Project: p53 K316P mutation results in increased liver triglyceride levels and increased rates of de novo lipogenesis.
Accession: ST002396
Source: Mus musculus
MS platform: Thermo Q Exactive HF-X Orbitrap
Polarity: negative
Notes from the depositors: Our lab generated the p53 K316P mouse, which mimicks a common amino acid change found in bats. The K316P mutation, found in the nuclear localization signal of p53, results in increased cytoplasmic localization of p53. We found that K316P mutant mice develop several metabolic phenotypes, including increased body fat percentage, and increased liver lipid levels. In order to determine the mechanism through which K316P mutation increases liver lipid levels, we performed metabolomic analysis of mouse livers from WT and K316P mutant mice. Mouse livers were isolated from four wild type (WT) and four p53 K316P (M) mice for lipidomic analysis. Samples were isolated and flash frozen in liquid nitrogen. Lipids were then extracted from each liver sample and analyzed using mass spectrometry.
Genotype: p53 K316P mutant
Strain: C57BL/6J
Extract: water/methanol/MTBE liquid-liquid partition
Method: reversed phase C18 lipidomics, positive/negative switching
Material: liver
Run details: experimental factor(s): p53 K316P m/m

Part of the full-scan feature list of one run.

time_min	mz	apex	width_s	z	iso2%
3.91	458.9892	8.1e4	26	-	-
3.91	401.0039	7.7e4	23	-	-
3.91	346.9944	7.0e4	18	-	-
3.93	1216.8307	1.3e5	23	-	-
3.93	267.1440	1.0e5	43	-	-
3.93	377.0040	8.6e4	16	-	-
3.95	487.0203	1.1e5	13	-	-
3.95	415.0013	1.0e5	28	-	-
3.95	324.9909	9.1e4	41	-	-
3.95	363.0066	8.4e4	13	-	-
3.98	466.3304	2.3e5	11	-	-
3.98	1265.9816	1.6e5	32	-	-
3.98	373.0104	1.1e5	61	-	-
3.98	413.0040	9.0e4	44	-	-
3.98	340.9841	7.6e4	23	-	-
4.00	599.3210	5.6e5	17	1	-
4.02	554.3467	4.2e5	18	-	-
4.02	408.9916	9.3e4	33	-	-
4.02	457.0104	8.7e4	28	-	-
4.02	483.0076	8.3e4	15	-	-
4.02	383.0144	8.2e4	12	-	-
4.02	509.0047	6.5e4	14	-	-
4.04	494.3257	4.2e5	19	-	-
4.04	863.5061	2.9e5	12	-	-
4.04	1765.9489	1.2e5	33	-	-
4.04	620.5019	1.1e5	10	-	-
4.04	370.9942	1.1e5	24	-	-
4.04	569.0237	1.0e5	16	-	-
4.04	398.9884	7.5e4	6	-	-
4.06	436.2836	2.6e5	16	-	-
4.06	492.9914	1.3e5	46	-	-
4.06	331.0217	1.3e5	62	-	-
4.06	861.6068	1.0e5	8	-	-
4.06	505.0111	9.7e4	10	-	-
4.06	499.0202	9.2e4	10	-	-
4.06	447.0081	8.4e4	9	-	-
4.06	411.0067	7.6e4	28	-	-
4.08	455.0137	1.1e5	10	-	-
4.08	521.0229	9.4e4	42	-	-
4.08	479.0139	7.0e4	7	-	-
4.11	1228.8295	1.3e5	12	-	-
4.11	1217.8311	8.8e4	16	-	-
4.11	463.0011	8.3e4	13	-	-
4.13	863.6113	1.5e5	13	-	-
4.13	318.9824	7.7e4	10	-	-
4.15	1075.0746	1.3e5	37	-	-
4.15	461.0048	9.9e4	10	-	-
4.15	228.9458	7.2e4	22	-	-
4.15	437.0230	6.8e4	10	-	-
4.15	276.9911	6.2e4	11	-	-
4.17	864.5168	1.2e5	14	-	-
4.17	297.2437	9.8e4	34	-	-
4.17	278.9872	7.9e4	20	-	-
4.17	406.9954	6.4e4	9	-	-
4.19	1185.8350	1.4e5	25	-	-
4.19	368.9975	1.0e5	19	-	-
4.19	379.0008	9.5e4	16	-	-
4.19	405.0168	9.4e4	8	-	-
4.19	235.9260	8.4e4	13	-	-
4.19	466.2943	8.1e4	7	-	-
4.19	439.0016	7.5e4	13	-	-
4.21	451.0011	9.9e4	46	-	-
4.21	683.0445	8.8e4	20	-	-
4.25	1799.1156	1.4e5	53	1	-
4.25	284.0204	9.7e4	28	-	-
4.27	367.0194	1.1e5	19	-	-
4.27	537.0177	1.0e5	10	-	-
4.27	453.1061	9.3e4	11	-	-
4.27	466.9951	7.9e4	14	-	-
4.32	327.2334	5.1e5	12	1	-
4.32	464.9983	1.0e5	15	-	-
4.32	490.0728	8.0e4	9	-	-
4.32	260.0207	7.9e4	18	-	-
4.34	863.5018	2.2e5	5	-	-
4.34	296.9967	8.9e4	23	-	-
4.34	430.9952	8.6e4	11	-	-
4.34	498.0422	8.1e4	12	-	-
4.34	262.9948	6.9e4	12	-	-
4.36	861.6116	1.0e5	5	-	-
4.36	447.0074	9.8e4	13	-	-
4.36	454.9953	8.4e4	7	-	-
4.36	353.0039	7.9e4	10	-	-
4.36	246.9999	7.7e4	14	-	-
4.36	386.9888	7.0e4	10	-	-
4.38	863.5557	2.5e5	9	-	-
4.38	863.6078	1.5e5	8	-	-
4.38	410.9884	1.1e5	22	-	-
4.38	257.0044	9.5e4	44	-	-
4.38	469.0290	9.2e4	12	-	-
4.38	442.0191	8.0e4	35	-	-
4.38	470.9890	6.9e4	20	-	-
4.40	340.9842	1.0e5	9	-	-
4.40	307.0003	1.0e5	21	-	-
4.40	300.9908	9.5e4	15	-	-
4.40	276.9914	8.1e4	7	-	-
4.42	214.9937	1.6e5	9	-	-
4.42	304.9839	1.6e5	9	-	-
4.42	452.9979	1.3e5	11	-	-
4.42	418.9945	1.1e5	18	-	-
4.42	318.9823	9.8e4	11	-	-
